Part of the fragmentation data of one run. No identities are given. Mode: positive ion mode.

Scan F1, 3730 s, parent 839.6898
821.7054 26
780.6406 19
779.6561 6
654.5922 3
184.8294 2
184.0041 100

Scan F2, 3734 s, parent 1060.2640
1041.9017 71
521.1970 29
447.1764 68
446.1019 45
445.1895 41
431.0214 76
430.0566 38
429.0645 28
374.1038 30
373.0445 88
372.0727 41
371.0428 79
357.0226 92
355.9988 34
354.9773 100
343.0655 52
281.1110 43
267.0118 36

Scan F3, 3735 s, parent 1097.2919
1080.6572 22
1079.8203 20
1079.0659 85
1038.9288 87
1037.9871 31
858.4242 63
737.0341 19
713.6783 45
711.7606 33
651.5226 20
608.4983 100
535.5300 30
503.4169 21
495.3192 46
475.0938 32
424.9558 30
420.2575 27
361.3140 24

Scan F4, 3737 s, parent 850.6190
709.6077 19
423.3803 12
349.3441 3
203.1776 3
184.0720 100
124.9991 3
119.0848 3
109.1005 3
105.0691 3
97.1007 2
95.0850 4
91.0537 3

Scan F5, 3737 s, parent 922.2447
607.2120 6
533.1632 4
519.0933 4
503.1356 3
459.0616 7
445.0510 8
429.0772 8
385.0451 8
371.1257 12
354.9852 15
340.9362 5
311.0132 19
280.9470 5
266.8951 3
237.7995 2
237.0100 100
206.9490 8

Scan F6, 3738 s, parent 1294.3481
1261.2715 100
1259.1914 12
790.7988 8
738.5447 24
696.5876 7
687.3779 15
668.5442 16
592.2902 13
585.4706 5
548.5256 6
534.4761 8
510.4379 7
429.0387 25
355.2011 15
341.9538 15
325.0113 23

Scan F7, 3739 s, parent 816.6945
798.6931 11
185.0979 14
184.0323 100

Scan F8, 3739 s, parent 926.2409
313.0919 4
312.0955 2
311.0957 4
241.0699 3
240.0759 10
239.0741 51
238.0780 43
237.0775 100
223.0622 5
184.0718 7
163.0592 3

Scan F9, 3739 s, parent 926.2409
907.8268 6
866.7585 11
535.2113 9
431.1497 8
373.1313 6
357.0353 13
356.1313 7
355.1517 6
313.0663 13
312.1885 8
311.1713 12
241.1012 6
240.0704 20
239.0417 67
238.0363 54
237.0387 100
209.1521 7
207.0670 7

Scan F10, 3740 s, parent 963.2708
945.6494 57
944.8823 56
934.0232 23
900.8043 21
829.8676 19
776.9471 17
741.2029 18
709.5410 22
682.4628 20
681.5490 100
654.4926 22
652.2092 15
575.5519 21
403.1216 27
402.1856 31
381.1164 16
375.2683 22
328.2681 17

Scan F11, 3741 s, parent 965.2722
947.8359 56
946.8903 45
929.7850 22
906.5289 45
905.5763 100
786.3185 13
782.7340 61
778.8857 14
744.2039 17
713.5520 17
695.4227 12
683.9780 30
611.6075 13
581.3839 11
579.2475 12
402.3629 17
354.2867 23
328.1785 13

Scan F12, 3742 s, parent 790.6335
772.8103 4
772.1985 2
649.6008 3
605.5542 15
186.0049 3
184.9683 11
183.9776 100

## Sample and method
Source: Mus musculus
Study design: Lipidomics of mouse lungs during normal postnatal development, comparing post-natal day 7, day 14 and adult animals. Lipid fractions from a modified Folch extraction were analysed by LC-MS/MS.
Material: lung
Method: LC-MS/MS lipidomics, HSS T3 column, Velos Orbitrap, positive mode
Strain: C57BL/6J
Project: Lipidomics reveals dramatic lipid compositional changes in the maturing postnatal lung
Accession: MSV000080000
